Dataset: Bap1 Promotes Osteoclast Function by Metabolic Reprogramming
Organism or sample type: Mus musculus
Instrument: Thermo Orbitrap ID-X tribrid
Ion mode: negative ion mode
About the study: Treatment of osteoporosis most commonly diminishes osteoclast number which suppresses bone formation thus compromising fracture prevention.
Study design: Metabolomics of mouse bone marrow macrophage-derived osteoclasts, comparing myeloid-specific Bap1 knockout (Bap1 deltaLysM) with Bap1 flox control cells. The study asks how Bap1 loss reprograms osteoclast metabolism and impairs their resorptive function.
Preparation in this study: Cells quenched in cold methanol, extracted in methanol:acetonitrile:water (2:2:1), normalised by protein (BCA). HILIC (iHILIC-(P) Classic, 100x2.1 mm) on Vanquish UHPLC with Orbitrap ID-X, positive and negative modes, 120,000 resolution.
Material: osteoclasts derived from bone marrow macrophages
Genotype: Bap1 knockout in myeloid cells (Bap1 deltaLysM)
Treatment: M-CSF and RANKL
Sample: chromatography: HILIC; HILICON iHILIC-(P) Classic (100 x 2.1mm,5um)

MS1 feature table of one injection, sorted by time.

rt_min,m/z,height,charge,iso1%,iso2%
6.13,146.059,6.2e3,-,-,-
6.13,146.028,6.2e3,-,-,-
6.13,196.073,4.4e3,-,-,-
6.13,249.985,3.5e3,-,-,-
6.13,73.679,3.3e3,-,-,-
6.13,224.024,2.7e3,-,-,-
6.13,101.072,2.0e3,-,-,-
6.13,115.076,1.6e3,-,-,-
6.13,73.679,1.5e3,-,-,-
6.13,787.122,1.4e3,-,-,-
6.13,121.042,1.2e3,-,-,-
6.16,540.051,2.7e4,1,27,-
6.16,73.568,1.6e4,-,-,-
6.16,808.176,1.4e4,1,24,-
6.16,808.163,1.3e4,1,38,-
6.16,73.568,9.0e3,-,-,-
6.16,343.125,5.1e3,-,-,-
6.16,132.037,3.4e3,-,-,-
6.16,817.127,2.9e3,-,-,-
6.16,112.043,2.7e3,-,-,-
6.16,662.607,1.1e3,-,-,-
6.19,93.010,2.8e4,-,-,-
6.19,112.052,2.5e4,-,-,-
6.19,272.054,1.4e4,-,-,-
6.19,167.044,1.0e4,-,-,-
6.19,160.061,7.7e3,-,-,-
6.19,73.567,4.2e3,-,-,-
6.19,475.148,4.1e3,-,-,-
6.19,86.025,3.8e3,-,-,-
6.19,273.038,2.4e3,-,-,-
6.19,179.056,2.1e3,-,-,-
6.19,132.040,2.1e3,-,-,-
6.19,684.089,1.9e3,-,-,-
6.19,199.072,1.7e3,-,-,-
6.19,87.020,1.3e3,-,-,-
6.22,304.115,1.6e4,1,12,-
6.22,96.977,1.2e4,-,-,-
6.22,113.036,1.0e4,-,-,-
6.22,487.180,9.5e3,-,-,-
6.22,401.131,9.3e3,-,-,-
6.22,384.115,5.2e3,-,-,-
6.22,532.132,5.1e3,-,-,-
6.22,217.083,5.1e3,-,-,-
6.22,300.082,4.5e3,-,-,-
6.22,387.114,3.1e3,-,-,-
6.22,381.043,1.6e3,-,-,-
6.22,129.092,1.6e3,-,-,-
6.22,144.020,1.3e3,-,-,-
6.25,98.025,2.7e4,-,-,-
6.25,121.041,2.4e4,-,-,-
6.25,78.959,2.2e4,-,-,-
6.25,134.047,2.2e4,-,-,-
6.25,365.135,2.0e4,1,17,-
6.25,166.029,1.6e4,-,-,-
6.25,147.030,1.5e4,-,-,-
6.25,532.137,8.8e3,-,-,-
6.25,539.286,6.3e3,-,-,-
6.25,539.282,5.6e3,-,-,-
6.25,404.104,5.5e3,-,-,-
6.25,513.125,4.9e3,-,-,-
6.25,215.067,4.7e3,-,-,-
6.25,233.078,3.8e3,-,-,-
6.25,349.082,2.5e3,-,-,-
6.25,377.086,2.0e3,-,-,-
6.25,242.176,1.8e3,-,-,-
6.25,201.113,1.5e3,-,-,-
6.25,126.020,1.4e3,-,-,-
6.28,250.039,3.4e4,1,9,-
6.28,186.041,1.2e4,-,-,-
6.28,161.045,9.3e3,-,-,-
6.28,304.044,7.8e3,-,-,-
6.28,96.009,5.6e3,-,-,-
6.28,362.031,5.4e3,-,-,-
6.28,140.986,2.2e3,-,-,-
6.28,144.057,1.7e3,-,-,-
6.28,112.004,1.5e3,-,-,-
6.31,91.030,2.0e4,1,6,-
6.31,145.014,1.2e4,-,-,-
6.31,152.002,1.1e4,-,-,-
6.31,166.015,5.0e3,-,-,-
6.31,391.147,4.6e3,-,-,-
6.31,134.865,3.4e3,-,-,-
6.31,141.021,3.2e3,-,-,-
6.31,108.045,2.4e3,-,-,-
6.31,133.041,2.1e3,-,-,-
6.34,78.959,3.4e4,-,-,-
6.34,323.017,1.8e4,-,-,-
6.34,495.044,1.7e4,-,-,-
6.34,242.080,1.6e4,-,-,-
6.34,308.099,1.4e4,1,13,-
6.34,306.050,1.0e4,-,-,-
6.34,225.065,9.8e3,-,-,-
6.34,168.043,9.5e3,-,-,-
6.34,514.056,7.3e3,-,-,-
6.34,132.868,6.1e3,-,-,-
6.34,122.985,6.0e3,-,-,-
6.34,228.064,6.0e3,-,-,-
6.34,665.147,5.1e3,-,-,-
6.34,95.962,4.6e3,-,-,-
6.34,207.015,4.3e3,-,-,-
6.34,160.025,3.8e3,-,-,-
6.34,294.029,3.1e3,-,-,-
6.34,257.240,2.7e3,-,-,-
6.34,116.959,2.7e3,-,-,-
6.34,135.971,2.5e3,-,-,-
6.34,235.954,2.4e3,-,-,-
6.34,245.093,2.4e3,-,-,-
6.34,134.894,2.4e3,-,-,-
6.34,134.866,2.3e3,-,-,-
6.34,167.035,2.1e3,-,-,-
6.34,164.035,2.1e3,-,-,-
6.34,218.035,2.1e3,-,-,-
6.34,248.984,2.1e3,-,-,-
6.34,363.098,2.0e3,-,-,-
6.34,213.150,1.9e3,-,-,-
6.34,140.035,1.9e3,-,-,-
6.34,311.169,1.6e3,-,-,-
6.34,177.040,1.5e3,-,-,-
6.34,166.051,1.4e3,-,-,-
6.34,221.067,1.4e3,-,-,-
6.34,231.087,1.4e3,-,-,-
6.34,182.997,1.3e3,-,-,-
6.34,136.863,1.2e3,-,-,-
6.34,118.992,1.2e3,-,-,-
6.37,93.009,3.4e4,1,4,-
6.37,343.091,1.8e4,-,-,-
6.37,111.020,1.6e4,-,-,-
6.37,506.096,1.6e4,-,-,-
6.37,345.010,1.5e4,1,17,-
6.37,324.026,1.3e4,-,-,-
6.37,506.092,1.1e4,-,-,-
6.37,211.001,8.8e3,-,-,-
6.37,401.007,8.6e3,-,-,-
6.37,194.906,8.4e3,-,-,-
6.37,648.062,7.3e3,-,-,-
6.37,268.050,6.6e3,-,-,-
6.37,229.083,6.1e3,-,-,-
6.37,280.023,5.7e3,-,-,-
6.37,127.897,5.1e3,-,-,-
6.37,68.014,5.0e3,-,-,-
6.37,80.758,4.3e3,-,-,-
6.37,630.114,4.3e3,-,-,-
6.37,193.035,4.2e3,-,-,-
6.37,80.757,4.1e3,-,-,-
6.37,170.997,4.1e3,-,-,-
6.37,422.954,3.9e3,-,-,-
6.37,269.249,3.8e3,-,-,-
6.37,161.011,3.6e3,-,-,-
6.37,478.983,2.9e3,-,-,-
6.37,198.954,2.7e3,-,-,-
6.37,157.050,2.6e3,-,-,-
6.37,349.025,2.5e3,-,-,-
6.37,101.036,2.4e3,-,-,-
6.37,152.012,2.1e3,-,-,-
6.37,169.087,1.9e3,-,-,-
6.37,117.046,1.7e3,-,-,-
6.37,172.063,1.7e3,-,-,-
6.37,172.098,1.7e3,-,-,-
6.37,156.041,1.6e3,-,-,-
6.37,141.030,1.5e3,-,-,-
6.37,148.051,1.4e3,-,-,-
6.37,305.045,1.3e3,-,-,-
6.37,160.040,1.2e3,-,-,-
6.40,123.902,3.3e4,-,-,-
6.40,323.041,1.9e4,-,-,-
6.40,321.130,1.3e4,-,-,-
6.40,401.006,1.2e4,-,-,-
6.40,129.019,1.1e4,-,-,-
6.40,296.045,1.1e4,-,-,-
6.40,264.109,9.9e3,-,-,-
6.40,251.079,9.7e3,-,-,-
6.40,323.044,7.9e3,-,-,-
6.40,269.089,7.7e3,-,-,-
6.40,113.036,7.7e3,-,-,-
6.40,154.947,7.5e3,-,-,-
6.40,469.050,7.2e3,-,-,-
6.40,241.217,5.5e3,-,-,-
6.40,448.042,5.4e3,-,-,-
6.40,251.004,4.8e3,-,-,-
6.40,269.213,4.2e3,-,-,-
6.40,328.981,3.5e3,-,-,-
6.40,279.029,3.4e3,-,-,-
6.40,270.813,3.4e3,-,-,-
6.40,216.981,3.2e3,-,-,-
6.40,669.049,3.1e3,-,-,-
6.40,297.243,3.1e3,-,-,-
6.40,130.041,3.0e3,-,-,-
6.40,214.833,3.0e3,-,-,-
6.40,143.108,3.0e3,-,-,-
6.40,155.071,2.5e3,-,-,-
6.40,282.252,2.2e3,-,-,-
6.40,238.109,2.1e3,-,-,-
6.40,149.047,2.1e3,-,-,-
6.40,252.072,1.9e3,-,-,-
6.40,153.030,1.8e3,-,-,-
6.40,134.036,1.7e3,-,-,-
6.40,166.018,1.7e3,-,-,-
6.40,132.012,1.6e3,-,-,-
6.40,123.020,1.4e3,-,-,-
6.40,152.046,1.4e3,-,-,-
